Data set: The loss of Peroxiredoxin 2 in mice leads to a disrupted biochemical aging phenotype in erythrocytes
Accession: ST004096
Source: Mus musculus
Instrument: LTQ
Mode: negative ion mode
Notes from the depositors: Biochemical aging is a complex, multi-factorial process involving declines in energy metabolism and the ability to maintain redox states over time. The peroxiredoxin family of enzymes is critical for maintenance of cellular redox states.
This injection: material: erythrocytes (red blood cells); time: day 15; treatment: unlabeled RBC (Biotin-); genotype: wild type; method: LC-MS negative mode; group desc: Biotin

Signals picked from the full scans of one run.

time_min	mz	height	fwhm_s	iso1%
5.26	357.2	1.7e4	3	-
5.26	254.6	1.4e4	15	-
5.27	225.2	4.1e4	2	-
5.27	250.4	3.0e4	2	-
5.27	296.4	2.3e4	2	-
5.27	366.3	1.8e4	3	-
5.27	339.3	1.5e4	3	-
5.28	238.4	2.5e4	2	-
5.29	258.9	2.3e5	2	18
5.29	854.3	6.6e4	3	62
5.29	274.1	4.4e4	2	-
5.29	439.3	2.8e4	3	34
5.29	175.0	2.5e4	8	-
5.29	432.1	1.5e4	2	43
5.29	533.4	1.4e4	2	22
5.29	213.2	3.8e7	2	13
5.29	426.8	3.0e6	1	25
5.29	426.0	4.1e5	1	-
5.29	764.4	6.4e4	2	-
5.29	273.1	5.1e4	2	-
5.29	106.4	5.0e4	6	-
5.29	410.5	4.0e4	2	40
5.29	129.2	3.0e4	2	-
5.29	449.4	2.8e4	2	33
5.29	303.3	2.6e4	2	-
5.29	776.7	2.5e4	3	35
5.29	328.3	2.0e4	3	-
5.29	119.1	1.9e4	2	-
5.29	441.1	1.8e4	2	-
5.29	187.2	1.7e4	3	-
5.29	111.1	1.7e4	4	-
5.29	197.2	1.6e4	2	-
5.29	722.5	1.5e4	2	-
5.29	473.0	1.5e4	5	-
5.29	373.3	1.4e4	2	-
5.29	868.0	1.4e4	3	-
5.29	207.1	1.4e4	2	-
5.30	277.2	8.9e4	3	17
5.30	310.4	3.1e4	3	-
5.30	338.1	2.1e4	2	-
5.30	267.2	1.9e4	3	-
5.30	101.2	1.6e4	4	-
5.31	338.8	9.9e4	3	-
5.31	299.3	9.7e4	2	-
5.31	399.1	3.7e4	2	-
5.31	547.5	2.9e4	2	-
5.31	384.9	1.2e5	1	-
5.32	409.4	4.5e4	3	-
5.32	428.4	3.3e4	2	40
5.32	383.1	2.9e4	2	-
5.32	386.3	2.1e4	3	-
5.32	309.3	1.9e4	2	-
5.32	412.7	1.8e4	3	-
5.32	233.2	1.4e4	2	-
5.33	311.2	1.3e5	2	25
5.33	372.8	5.0e4	2	27
5.33	324.3	2.1e4	2	-
5.34	468.2	4.4e4	2	49
5.34	315.9	2.0e4	3	-
5.34	407.3	1.4e4	3	-
5.34	467.2	1.4e4	3	-
5.34	254.4	1.9e7	2	16
5.34	253.6	7.3e6	2	-
5.34	509.3	1.4e6	2	28
5.34	252.5	1.1e6	2	-
5.34	251.5	2.8e5	1	-
5.34	507.3	2.7e5	2	-
5.34	300.2	1.5e5	2	-
5.34	250.6	1.3e5	2	-
5.34	506.3	1.0e5	3	-
5.34	299.2	5.7e4	2	-
5.34	505.5	4.5e4	2	-
5.34	293.2	3.9e4	5	-
5.34	315.1	3.2e4	3	-
5.34	759.5	2.9e4	2	-
5.34	239.3	2.6e4	2	-
5.34	765.5	2.4e4	2	37
5.34	833.2	1.8e4	2	-
5.34	158.2	1.7e4	8	-
5.34	295.3	1.6e4	4	-
5.34	387.2	1.6e4	2	-
5.34	651.8	1.5e4	2	-
5.34	691.1	1.5e4	3	-
5.34	466.5	1.5e4	2	-
5.34	209.2	1.5e4	2	-
5.34	460.4	1.4e4	2	-
5.34	423.3	1.4e4	3	37
5.35	508.4	4.5e5	2	-
5.35	291.3	6.9e4	3	22
5.35	482.2	6.9e4	3	31
5.35	506.6	6.8e4	2	-
5.35	818.1	2.1e4	19	-
5.35	504.9	1.8e4	3	-
5.35	314.3	1.6e4	3	-
5.36	227.3	1.8e6	1	13
5.36	352.9	5.2e4	3	-
5.36	352.3	3.8e4	2	-
5.36	249.4	2.3e4	2	-
5.36	113.1	2.2e4	39	-
5.36	105.8	2.0e4	4	-
5.36	217.2	1.8e4	2	-
5.36	427.2	1.6e4	2	-
5.36	497.3	1.4e4	2	-
5.36	397.3	1.5e4	5	-
5.37	301.3	1.6e5	2	18
5.37	277.2	6.4e4	3	-
5.38	325.2	1.8e5	2	23
5.38	386.7	5.9e4	2	29
5.38	568.2	4.5e4	2	28
5.38	354.8	1.7e4	4	-
5.38	323.3	1.5e4	2	-
5.38	425.2	1.5e4	3	-
5.38	328.6	1.4e4	3	-
5.39	544.2	1.1e5	2	31
5.39	619.3	3.3e4	2	-
5.40	253.3	5.8e5	2	-
5.40	366.7	3.7e4	3	-
5.40	429.3	1.6e4	2	-
5.40	531.4	1.6e4	2	30
5.40	307.3	1.4e4	5	-
5.41	270.4	6.6e4	1	-
5.41	271.4	2.7e4	3	-
5.41	398.6	2.2e4	3	-
5.41	373.0	1.5e4	6	27
5.42	241.3	7.5e5	3	15
5.42	327.2	2.5e5	1	25
5.42	343.2	4.8e4	2	27
5.42	513.3	2.0e4	3	53
5.42	834.4	1.5e4	6	-
5.43	481.3	5.0e5	1	32
5.43	303.3	1.1e6	1	24
5.43	279.3	7.8e5	1	19
5.43	339.2	1.3e5	2	23
5.43	394.3	3.5e4	2	35
5.43	400.7	2.8e4	2	-
5.43	106.2	2.5e4	1	-
5.43	583.0	1.5e4	2	-
5.43	349.4	1.5e4	2	-
5.44	636.9	1.6e4	5	-
5.44	330.5	5.7e4	2	-
5.44	808.0	1.8e4	4	-
5.44	441.3	1.4e4	4	-
5.45	764.4	2.8e4	8	-
5.46	329.3	8.9e4	2	-
5.46	267.3	8.2e4	2	24
5.46	289.1	4.2e4	2	-
5.46	291.1	1.6e4	2	-
5.46	509.3	2.6e4	3	-
5.46	380.6	2.0e4	3	-
5.47	286.5	8.3e5	1	17
5.47	489.3	2.8e5	2	27
5.47	346.4	7.1e4	15	32
5.47	221.2	5.2e4	2	17
5.47	447.4	2.2e4	16	-
5.47	381.4	2.1e4	4	-
5.47	761.6	1.4e4	4	-
5.48	285.5	1.9e5	1	-
5.48	284.5	4.7e4	2	-
5.48	229.3	3.2e4	2	-
5.48	522.1	2.0e4	2	-
5.48	305.3	1.2e5	2	16
5.48	402.4	3.1e4	3	-
5.48	315.2	2.4e4	2	-
5.48	519.6	1.3e4	3	-
5.49	255.3	8.8e6	2	17
5.49	473.4	1.6e6	1	30
5.49	510.8	5.9e5	2	-
5.49	728.6	3.1e4	1	-
5.49	512.9	2.4e4	2	-
5.49	597.9	1.9e4	2	-
5.49	468.9	1.7e4	2	-
5.49	584.1	1.4e4	2	-
5.50	534.6	2.7e5	2	-
5.50	533.5	2.5e4	2	-
5.50	817.8	1.8e4	3	-
5.50	536.7	1.4e4	2	-
5.50	439.2	3.6e4	3	38
5.50	717.5	2.4e4	13	-
5.50	423.2	1.7e4	3	-
5.50	137.1	1.4e4	9	-
5.51	232.3	1.0e5	2	20
5.51	560.6	1.4e4	10	-
5.52	446.4	5.5e4	15	-
5.52	243.3	1.7e4	4	-
5.52	632.8	1.4e4	2	-
5.52	281.3	2.0e6	1	18
5.52	830.3	1.2e5	4	-
5.52	831.5	1.2e5	6	-
5.52	403.4	6.0e4	17	-
5.52	297.3	5.4e4	3	26
5.52	562.8	3.0e4	1	38
5.52	327.2	2.2e4	2	-
5.53	351.3	2.0e5	3	27
5.53	359.3	3.0e4	3	23
5.53	760.6	2.3e4	13	-
5.53	269.3	3.2e5	1	21
5.53	331.3	2.8e5	2	30
5.53	246.2	4.5e4	2	-
5.54	299.4	2.3e4	3	-
5.54	300.5	1.9e4	3	-
5.55	302.5	4.8e5	1	19
5.55	301.5	1.1e5	1	-
5.56	248.2	2.5e5	2	17
5.56	135.1	1.8e4	89	-
5.56	307.3	7.9e4	2	22
5.56	795.2	1.7e4	9	-
5.56	789.5	1.6e4	11	-
5.56	882.0	1.5e4	20	-
5.57	339.3	4.5e4	2	20
5.57	404.4	2.6e4	15	-
5.57	807.4	2.2e4	2	-
5.57	151.2	1.8e4	11	-
5.58	205.2	6.0e5	2	16
5.58	500.3	1.2e5	2	26
5.58	314.6	3.1e4	2	-
5.58	648.6	2.7e4	8	-
5.58	517.5	1.6e4	6	-
5.59	345.3	2.1e5	16	-
5.59	445.4	1.2e5	16	-
5.59	833.7	4.4e4	8	85
5.60	808.0	7.7e4	4	37
5.60	295.3	2.2e4	4	-
5.60	820.2	2.6e4	7	58
5.61	183.2	2.9e4	62	-
5.61	528.2	2.2e4	2	-
5.61	311.3	2.0e4	6	-
5.62	524.3	4.5e4	4	-
5.62	532.1	3.7e4	2	-
5.62	806.3	3.1e4	6	-
5.62	877.6	2.2e4	5	-
5.62	415.4	1.8e4	3	-
5.62	250.5	1.4e4	2	-
5.62	721.6	1.4e4	3	-
5.63	318.6	2.7e7	2	18
5.63	317.8	8.6e6	2	-
5.63	637.4	6.8e6	2	21
5.63	636.4	3.0e6	2	-
5.63	316.7	9.3e5	2	-
5.63	635.6	9.2e5	2	-
5.63	364.2	4.0e5	2	25
5.63	315.8	1.4e5	2	-
5.63	416.3	5.1e4	2	36
5.63	660.0	4.3e4	2	26
5.63	402.3	4.1e4	2	-
5.63	379.3	3.5e4	3	-
5.63	664.5	3.4e4	3	38
5.63	377.6	3.0e4	4	-
5.63	650.5	1.8e4	4	-
5.63	484.3	1.6e4	2	-
5.63	634.7	1.7e5	2	-
5.63	363.4	1.0e5	3	-
5.63	500.3	8.6e4	1	22
5.63	431.2	2.1e4	3	-
5.63	198.1	1.7e4	5	-
5.63	439.1	1.6e4	4	-
5.63	338.4	1.5e4	2	-
5.64	469.1	2.6e4	2	-
5.64	380.2	2.0e4	4	-
5.64	518.5	1.6e4	2	-
5.64	367.3	1.4e4	4	-
5.64	477.4	1.3e4	3	-
5.65	602.3	1.7e5	2	-
5.65	476.4	1.9e4	2	-
5.65	343.3	1.8e4	2	-
5.66	283.3	5.8e6	2	18
5.66	567.0	2.4e5	2	46
5.66	328.9	6.6e4	2	-
5.66	808.0	6.2e4	8	53
5.66	834.3	4.6e4	2	-
5.66	794.2	4.2e4	7	-
5.67	372.7	1.6e4	4	-
5.68	330.7	2.0e4	4	-
5.68	835.3	2.7e4	5	73
5.69	309.4	5.3e4	2	25
5.69	496.7	3.7e4	2	32
5.69	807.4	2.8e4	4	-
5.70	820.1	2.3e4	10	75
5.70	453.3	2.2e4	2	34
5.70	514.0	1.8e4	3	-
5.70	496.1	1.7e4	2	-
5.70	528.3	1.6e4	2	-
5.70	762.9	1.5e4	6	-
5.70	172.4	3.1e4	45	-
5.71	881.8	1.6e4	2	53
5.73	219.2	1.3e5	3	20
5.73	819.5	1.5e4	2	-
5.73	229.2	1.5e4	4	-
5.73	355.2	2.2e4	3	-
5.73	627.3	1.6e4	6	65
5.74	334.6	3.5e4	2	20
5.74	478.3	2.5e4	2	-
5.74	333.5	2.5e4	28	-
5.74	618.0	2.1e4	2	-
5.74	873.0	2.0e4	4	-
5.74	604.1	1.5e4	2	-
5.74	876.6	1.3e4	38	-
5.75	528.3	4.1e4	2	34
5.75	339.4	1.7e4	5	-
5.76	293.2	1.9e4	3	-
5.77	593.9	2.8e4	2	38
5.77	580.0	2.0e4	2	-
5.77	452.3	1.7e4	2	-
5.77	245.2	3.6e4	2	19
5.77	297.3	2.8e4	7	-
5.77	778.1	2.4e4	10	-
5.77	443.0	1.9e4	2	-
5.78	443.3	1.8e4	4	45
5.79	774.7	1.4e4	12	-
5.79	329.4	1.4e4	3	-
5.79	331.3	1.1e5	31	32
5.79	299.4	2.1e4	4	-
5.79	761.6	1.4e4	19	-
5.79	236.2	1.3e4	7	-
5.80	763.1	3.1e4	9	-
5.81	106.8	1.1e5	40	-
5.81	759.6	3.3e4	39	-
5.81	406.5	2.4e4	23	-
5.81	887.1	1.5e4	12	-
5.81	478.3	5.3e4	2	32
5.81	777.1	4.9e4	9	-
5.81	710.9	3.7e4	2	52
5.81	618.0	2.6e4	2	28
5.81	807.6	2.4e4	3	-
5.81	603.9	1.6e4	2	-
5.81	279.3	1.5e4	39	-
5.81	696.7	1.4e4	3	-
5.81	739.5	1.3e4	7	-
5.82	834.5	2.4e4	21	69
5.82	776.2	1.6e4	5	-
5.84	537.5	1.8e4	10	-
5.84	536.5	3.1e4	8	-
5.84	593.9	2.4e4	2	29
5.84	405.5	1.7e4	31	-
5.84	407.3	1.4e4	5	-
5.85	875.6	2.5e4	39	-
5.85	636.5	1.7e4	3	-
5.85	580.2	1.4e4	3	37
5.86	738.5	2.3e4	7	-
5.86	106.0	2.1e4	5	-
5.86	350.7	8.1e4	2	26
5.86	349.6	1.7e4	2	-
5.87	860.1	5.3e4	16	-
5.87	835.8	2.1e4	3	-
5.87	459.4	2.0e4	3	43
5.88	846.2	2.7e4	17	-
5.88	718.6	1.8e4	29	-
5.88	436.4	1.8e4	2	32
5.88	762.6	1.6e4	7	-
5.88	620.6	2.4e4	35	48
5.89	649.7	2.3e4	34	-
5.90	861.1	2.7e4	29	-
5.90	847.2	1.8e4	17	58
5.91	873.6	5.7e4	39	-
5.91	124.1	5.0e4	40	-
5.91	569.9	1.7e4	2	-
5.91	556.0	1.3e4	3	-
5.91	311.4	9.6e4	2	29
5.91	789.5	2.8e4	31	-
5.92	836.1	2.2e4	5	-
5.92	862.1	1.7e4	25	-
5.93	473.9	5.1e4	2	44
5.93	459.8	2.9e4	2	-
5.93	859.3	2.2e4	8	-
5.93	788.4	2.0e4	7	-
5.94	873.0	1.4e4	3	-
5.94	473.4	1.4e4	5	-
5.95	330.6	1.5e4	12	-
5.95	845.3	1.5e4	17	-
5.96	859.6	4.5e4	3	-
5.97	595.6	1.4e4	3	-
5.98	164.1	2.3e4	55	-
5.98	857.6	2.3e4	5	-
5.99	760.6	2.3e4	39	-
5.99	347.4	2.1e4	38	-
6.00	541.3	2.0e4	2	-
6.00	480.3	8.8e4	2	37
6.00	106.3	5.6e4	3	-
6.00	339.3	2.4e4	2	-
6.00	500.1	2.3e4	3	31
6.00	367.4	2.2e4	4	-
6.01	346.4	6.3e4	38	-
6.01	569.9	5.4e4	2	32
6.01	556.0	4.4e4	2	-
6.01	541.9	3.6e4	2	34
6.01	858.2	2.3e4	12	-
6.01	664.7	1.4e4	23	-
6.02	872.9	1.5e4	3	-
6.03	835.8	1.9e4	4	-
6.03	879.9	1.5e4	13	-
6.04	831.6	7.7e4	39	-
6.04	403.4	6.1e4	39	41
6.04	887.6	1.5e4	4	-
6.04	137.1	1.3e4	53	-
6.05	859.2	2.0e4	12	-
6.05	716.5	1.5e4	11	-
6.05	717.5	2.8e4	25	-
6.06	885.5	4.8e4	7	57
6.06	559.5	2.8e4	38	-
6.06	836.4	1.8e4	10	65
6.07	106.3	4.4e4	1	-
